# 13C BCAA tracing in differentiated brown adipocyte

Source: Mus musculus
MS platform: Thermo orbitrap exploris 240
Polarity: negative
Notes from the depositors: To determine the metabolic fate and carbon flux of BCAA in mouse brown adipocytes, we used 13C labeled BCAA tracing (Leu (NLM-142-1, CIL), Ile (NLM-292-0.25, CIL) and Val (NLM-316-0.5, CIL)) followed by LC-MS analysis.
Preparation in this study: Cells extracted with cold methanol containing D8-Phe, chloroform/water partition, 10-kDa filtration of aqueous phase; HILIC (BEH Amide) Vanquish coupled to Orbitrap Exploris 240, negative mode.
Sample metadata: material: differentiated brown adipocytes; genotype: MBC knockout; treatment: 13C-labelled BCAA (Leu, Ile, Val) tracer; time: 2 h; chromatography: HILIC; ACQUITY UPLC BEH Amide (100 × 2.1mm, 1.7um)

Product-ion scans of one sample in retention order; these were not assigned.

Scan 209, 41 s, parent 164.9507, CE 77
pic 59.9673 / 5; pic 74.9908 / 29; pic 75.9622 / 9; pic 91.0221 / 5
pic 93.0013 / 9; pic 149.0096 / 100

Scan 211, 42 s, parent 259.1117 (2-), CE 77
pic 79.9573 / 24; pic 95.9523 / 5; pic 96.9601 / 100; pic 216.0792 / 6
pic 259.1117 / 56; pic 421.2626 / 17

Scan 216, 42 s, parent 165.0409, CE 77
pic 59.9673 / 5; pic 74.9908 / 31; pic 75.9622 / 6; pic 79.9574 / 5
pic 91.0221 / 4; pic 93.0014 / 7; pic 149.0096 / 100; pic 165.0409 / 28

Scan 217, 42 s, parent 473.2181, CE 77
pic 59.0138 / 100

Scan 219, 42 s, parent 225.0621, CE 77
pic 59.0139 / 42; pic 59.9673 / 5; pic 61.9883 / 7; pic 74.9908 / 16
pic 75.9622 / 9; pic 76.9700 / 9; pic 93.0015 / 5; pic 149.0097 / 5
pic 152.9683 / 13; pic 165.0409 / 6; pic 208.9764 / 100

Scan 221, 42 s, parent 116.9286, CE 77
pic 99.9258 / 30; pic 100.9260 / 2; pic 116.9286 / 100

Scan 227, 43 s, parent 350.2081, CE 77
pic 78.9591 / 100; pic 223.1106 / 7; pic 224.1140 / 7; pic 254.2213 / 5
pic 255.2331 / 29

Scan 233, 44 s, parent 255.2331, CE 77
pic 255.2330 / 100; pic 255.2677 / 1

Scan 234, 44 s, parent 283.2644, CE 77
pic 283.2319 / 1; pic 283.2643 / 100

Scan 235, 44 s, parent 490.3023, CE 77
pic 61.9884 / 100

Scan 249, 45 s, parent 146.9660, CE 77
pic 61.9884 / 100

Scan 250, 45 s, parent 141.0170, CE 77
pic 59.0139 / 100

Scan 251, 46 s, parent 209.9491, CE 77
pic 61.9884 / 100; pic 209.9491 / 28

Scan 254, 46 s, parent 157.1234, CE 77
pic 59.0139 / 8; pic 157.1235 / 100

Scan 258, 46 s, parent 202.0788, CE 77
pic 59.0139 / 8; pic 61.9884 / 4; pic 121.0298 / 4; pic 158.9774 / 100

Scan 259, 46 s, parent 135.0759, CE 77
pic 89.0429 / 2; pic 99.9254 / 1; pic 106.0777 / 4; pic 109.9421 / 2
pic 135.0760 / 100

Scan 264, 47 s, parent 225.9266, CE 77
pic 61.9884 / 100; pic 225.9266 / 18

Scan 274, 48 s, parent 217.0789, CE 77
pic 59.0139 / 29; pic 135.0759 / 100; pic 174.9925 / 7

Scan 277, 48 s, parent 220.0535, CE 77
pic 61.9884 / 100; pic 101.9809 / 6; pic 135.0759 / 18

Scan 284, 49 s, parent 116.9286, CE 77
pic 59.0139 / 1; pic 99.9258 / 31; pic 116.9287 / 100

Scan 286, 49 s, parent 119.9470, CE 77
pic 45.9935 / 5; pic 61.9884 / 61; pic 79.9574 / 100

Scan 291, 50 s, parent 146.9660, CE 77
pic 61.9884 / 100

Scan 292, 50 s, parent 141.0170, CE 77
pic 59.0139 / 100

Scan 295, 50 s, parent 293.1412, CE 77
pic 135.0760 / 100; pic 175.0683 / 7; pic 220.1469 / 4; pic 221.1549 / 9
pic 236.1057 / 6; pic 274.8811 / 4

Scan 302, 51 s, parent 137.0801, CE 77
pic 61.9884 / 15; pic 66.0098 / 9; pic 66.9746 / 3; pic 76.9702 / 16
pic 77.9658 / 6; pic 79.9575 / 9; pic 89.0434 / 3; pic 93.0347 / 71
pic 94.9806 / 28; pic 95.9762 / 3; pic 109.9422 / 8; pic 110.9457 / 9
pic 111.9376 / 74; pic 137.0803 / 100

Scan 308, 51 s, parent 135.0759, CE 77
pic 55.9478 / 1; pic 63.9098 / 1; pic 80.0200 / 1; pic 81.0400 / 1
pic 89.0430 / 2; pic 90.0830 / 1; pic 91.9582 / 1; pic 106.0778 / 4
pic 108.9254 / 1; pic 135.0760 / 100

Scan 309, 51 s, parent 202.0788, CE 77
pic 59.0139 / 11; pic 121.0296 / 5; pic 135.0761 / 7; pic 158.9775 / 100

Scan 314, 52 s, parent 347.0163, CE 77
pic 61.9884 / 9; pic 74.9620 / 6; pic 135.0760 / 100; pic 144.9618 / 47
pic 188.9516 / 32; pic 193.0346 / 56

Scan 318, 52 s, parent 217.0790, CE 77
pic 59.0139 / 14; pic 135.0759 / 100

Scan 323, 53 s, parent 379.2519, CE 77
pic 59.0140 / 9; pic 61.9884 / 44; pic 96.9601 / 4; pic 119.9471 / 5
pic 135.0761 / 6; pic 146.9663 / 9; pic 283.2645 / 100; pic 284.2682 / 5
